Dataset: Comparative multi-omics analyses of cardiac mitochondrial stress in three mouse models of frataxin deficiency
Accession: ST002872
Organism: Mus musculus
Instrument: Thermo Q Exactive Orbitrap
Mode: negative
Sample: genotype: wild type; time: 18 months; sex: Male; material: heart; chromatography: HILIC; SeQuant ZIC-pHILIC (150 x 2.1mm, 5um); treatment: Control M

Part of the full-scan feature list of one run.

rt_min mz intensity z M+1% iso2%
10.79 148.040 3.3e4 - - -
10.79 150.042 3.0e4 - - -
10.81 95.025 1.3e5 - - -
10.81 73.570 1.2e5 - - -
10.81 466.123 1.2e5 - - -
10.81 245.114 7.3e4 - - -
10.81 73.569 5.2e4 - - -
10.81 336.016 5.1e4 - - -
10.81 347.075 4.3e4 - - -
10.81 216.993 4.1e4 - - -
10.81 216.087 4.0e4 - - -
10.81 291.044 3.2e4 - - -
10.81 128.010 2.8e4 - - -
10.81 189.077 2.7e4 - - -
10.84 215.033 1.1e5 - - -
10.84 425.049 9.8e4 - - -
10.84 226.012 9.0e4 - - -
10.84 192.958 9.0e4 - - -
10.84 169.020 8.7e4 - - -
10.84 132.043 8.0e4 - - -
10.84 103.004 7.3e4 - - -
10.84 112.015 6.7e4 - - -
10.84 162.041 5.8e4 - - -
10.84 300.085 5.5e4 - - -
10.84 302.082 5.0e4 - - -
10.84 206.030 4.7e4 - - -
10.84 185.012 4.6e4 - - -
10.84 77.566 3.9e4 - - -
10.84 217.030 3.9e4 - - -
10.84 297.972 3.1e4 - - -
10.86 137.986 1.5e5 - - -
10.86 258.065 1.1e5 - - -
10.86 423.050 1.0e5 - - -
10.86 267.072 9.1e4 - - -
10.86 170.997 8.0e4 - - -
10.86 77.567 7.7e4 - - -
10.86 138.031 5.9e4 - - -
10.86 209.934 5.3e4 - - -
10.86 187.097 4.6e4 - - -
10.86 134.865 4.6e4 - - -
10.86 176.981 4.5e4 - - -
10.86 260.088 4.4e4 - - -
10.86 678.096 3.7e4 - - -
10.86 558.064 3.7e4 - - -
10.86 138.982 3.5e4 - - -
10.86 189.005 3.2e4 - - -
10.86 102.028 3.0e4 - - -
10.86 181.025 2.7e4 - - -
10.86 180.041 2.5e4 - - -
10.88 94.990 1.4e5 - - -
10.88 348.087 1.2e5 - - -
10.88 148.033 8.4e4 - - -
10.88 116.046 8.1e4 - - -
10.88 130.042 6.6e4 - - -
10.88 174.947 5.7e4 - - -
10.88 140.071 5.4e4 - - -
10.88 78.959 5.3e4 - - -
10.88 226.986 5.2e4 - - -
10.88 99.926 4.8e4 - - -
10.88 121.040 4.1e4 - - -
10.88 188.093 4.0e4 - - -
10.88 220.082 3.9e4 - - -
10.88 173.045 3.9e4 - - -
10.88 228.009 3.7e4 - - -
10.88 152.936 3.7e4 - - -
10.88 300.120 3.2e4 - - -
10.88 270.065 3.0e4 - - -
10.90 154.869 1.2e5 - - -
10.90 130.022 1.2e5 - - -
10.90 132.954 1.1e5 - - -
10.90 282.065 1.1e5 - - -
10.90 237.124 1.1e5 - - -
10.90 142.998 9.4e4 - - -
10.90 327.086 8.5e4 - - -
10.90 208.986 8.4e4 - - -
10.90 156.043 8.1e4 - - -
10.90 130.062 7.3e4 - - -
10.90 168.914 7.2e4 - - -
10.90 212.970 6.0e4 - - -
10.90 324.123 5.2e4 - - -
10.90 170.911 4.9e4 - - -
10.90 154.993 4.8e4 - - -
10.90 302.055 4.5e4 - - -
10.90 343.091 4.5e4 - - -
10.90 702.080 4.2e4 - - -
10.90 286.104 4.1e4 - - -
10.90 224.988 4.1e4 - - -
10.90 262.057 4.1e4 - - -
10.90 160.061 4.0e4 - - -
10.90 144.870 4.0e4 - - -
10.90 160.025 3.8e4 - - -
10.90 143.046 3.7e4 - - -
10.90 237.061 3.7e4 - - -
10.90 134.897 3.6e4 - - -
10.90 187.072 3.3e4 - - -
10.90 158.040 2.9e4 - - -
10.90 190.026 2.4e4 - - -
10.92 229.083 1.2e5 - - -
10.92 161.057 1.1e5 - - -
10.92 339.063 1.1e5 - - -
